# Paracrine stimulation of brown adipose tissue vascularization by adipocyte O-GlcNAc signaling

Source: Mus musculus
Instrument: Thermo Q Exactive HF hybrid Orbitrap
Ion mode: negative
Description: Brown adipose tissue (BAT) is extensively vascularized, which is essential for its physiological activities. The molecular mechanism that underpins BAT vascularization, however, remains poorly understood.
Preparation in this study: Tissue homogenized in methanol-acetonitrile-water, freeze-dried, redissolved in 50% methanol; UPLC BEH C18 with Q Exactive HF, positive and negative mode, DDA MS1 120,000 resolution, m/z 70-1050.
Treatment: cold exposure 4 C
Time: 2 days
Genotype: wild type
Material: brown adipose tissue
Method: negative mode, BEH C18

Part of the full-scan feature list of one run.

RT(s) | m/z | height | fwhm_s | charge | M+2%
291 | 761.388 | 3.5e4 | 3 | 2 | -
291 | 405.191 | 2.5e4 | 3 | 1 | 37
291 | 111.020 | 3.9e4 | 421 | - | -
292 | 138.020 | 1.2e5 | 2 | - | -
292 | 101.024 | 8.2e4 | 2 | - | -
294 | 138.020 | 2.6e5 | 3 | 1 | -
294 | 277.155 | 2.9e4 | 3 | - | -
294 | 462.191 | 1.7e4 | 9 | - | -
295 | 161.046 | 9.0e4 | 5 | - | -
295 | 227.129 | 5.9e4 | 4 | 1 | -
295 | 209.118 | 1.5e4 | 3 | - | -
296 | 129.976 | 1.1e5 | 5 | - | -
296 | 784.153 | 3.7e4 | 3 | 1 | -
296 | 179.056 | 1.7e4 | 5 | - | -
296 | 183.103 | 5.1e4 | 4 | 1 | -
297 | 177.072 | 1.5e4 | 14 | - | -
297 | 189.932 | 2.3e4 | 259 | - | -
298 | 216.124 | 2.1e4 | 3 | - | -
298 | 392.183 | 1.9e4 | 3 | - | -
299 | 215.129 | 7.6e4 | 5 | 1 | -
299 | 476.228 | 1.5e4 | 3 | 1 | -
299 | 503.247 | 2.8e4 | 3 | 1 | -
299 | 707.852 | 1.8e4 | 3 | 2 | -
299 | 229.098 | 1.6e4 | 3 | - | -
300 | 149.077 | 7.5e4 | 2 | 1 | -
300 | 195.114 | 2.9e4 | 3 | - | -
301 | 149.077 | 1.3e5 | 2 | 1 | -
301 | 391.126 | 2.5e4 | 3 | - | -
302 | 144.046 | 1.9e5 | 3 | 1 | 2
302 | 102.957 | 5.4e4 | 30 | - | -
302 | 249.022 | 2.3e4 | 8 | 1 | -
303 | 357.120 | 2.9e4 | 3 | - | -
303 | 420.116 | 2.8e4 | 3 | - | -
303 | 393.097 | 1.7e4 | 3 | - | -
303 | 186.114 | 1.9e5 | 3 | 1 | -
303 | 158.979 | 1.5e5 | 13 | - | -
303 | 179.056 | 1.8e4 | 10 | - | -
303 | 414.118 | 1.3e4 | 3 | - | -
304 | 99.926 | 3.1e4 | 176 | - | -
304 | 145.049 | 2.2e4 | 4 | - | -
305 | 126.905 | 7.8e4 | 6 | - | -
307 | 356.219 | 1.9e4 | 3 | - | -
307 | 181.918 | 1.4e4 | 177 | - | -
307 | 214.145 | 1.5e5 | 3 | 1 | -
307 | 129.976 | 1.2e5 | 3 | - | -
308 | 277.155 | 4.8e4 | 3 | 1 | -
308 | 88.040 | 3.6e4 | 109 | - | -
308 | 175.969 | 2.2e4 | 211 | - | -
309 | 101.024 | 8.0e4 | 4 | - | -
309 | 112.986 | 2.7e5 | 17 | - | -
310 | 185.118 | 2.8e4 | 5 | - | -
310 | 231.124 | 2.3e4 | 3 | - | -
311 | 551.231 | 1.5e4 | 3 | - | -
311 | 129.976 | 1.3e5 | 4 | - | -
311 | 227.129 | 2.2e4 | 5 | - | -
311 | 524.212 | 1.4e4 | 3 | - | -
312 | 101.024 | 8.1e4 | 3 | - | -
312 | 283.083 | 1.5e4 | 5 | - | -
312 | 284.129 | 1.5e4 | 3 | - | -
312 | 225.113 | 2.2e4 | 4 | - | -
313 | 103.040 | 6.3e4 | 47 | - | -
313 | 406.021 | 4.1e4 | 3 | 1 | -
314 | 867.944 | 2.4e4 | 3 | 2 | -
314 | 276.091 | 3.7e4 | 3 | - | -
314 | 145.051 | 1.9e4 | 4 | - | -
315 | 161.046 | 9.7e4 | 5 | - | -
315 | 299.096 | 8.8e4 | 3 | 1 | -
315 | 101.024 | 7.7e4 | 5 | - | -
317 | 343.122 | 3.9e4 | 3 | 1 | -
317 | 145.051 | 1.8e4 | 3 | - | -
317 | 129.976 | 1.4e5 | 6 | - | -
319 | 112.986 | 2.8e5 | 4 | - | -
319 | 169.087 | 1.2e5 | 3 | 1 | -
319 | 125.097 | 2.4e4 | 3 | - | -
319 | 226.145 | 1.8e4 | 4 | - | -
319 | 101.024 | 8.1e4 | 2 | - | -
319 | 206.119 | 2.0e4 | 7 | - | -
320 | 277.156 | 3.4e4 | 3 | 1 | -
320 | 224.129 | 4.3e4 | 6 | 1 | -
320 | 145.051 | 1.9e4 | 4 | - | -
321 | 171.103 | 6.0e4 | 5 | 1 | -
321 | 191.946 | 5.7e4 | 133 | - | -
322 | 158.979 | 1.5e5 | 17 | - | -
322 | 129.976 | 1.5e5 | 7 | - | -
322 | 161.046 | 9.4e4 | 18 | - | -
323 | 130.992 | 6.3e4 | 40 | - | -
324 | 159.103 | 6.7e4 | 4 | 1 | -
324 | 151.040 | 2.5e4 | 5 | - | -
325 | 158.979 | 1.4e5 | 6 | - | -
325 | 166.924 | 1.5e4 | 185 | - | -
326 | 377.070 | 2.9e4 | 3 | 1 | -
327 | 287.143 | 2.3e4 | 3 | - | -
327 | 145.051 | 2.0e4 | 18 | - | -
328 | 198.114 | 6.1e4 | 6 | 1 | -
329 | 141.092 | 1.3e5 | 2 | 1 | -
329 | 213.077 | 7.4e4 | 3 | 1 | -
329 | 443.287 | 1.3e4 | 3 | - | -
329 | 213.056 | 3.5e4 | 4 | 1 | -
329 | 298.054 | 1.7e4 | 3 | - | -
331 | 165.019 | 1.7e5 | 67 | - | -
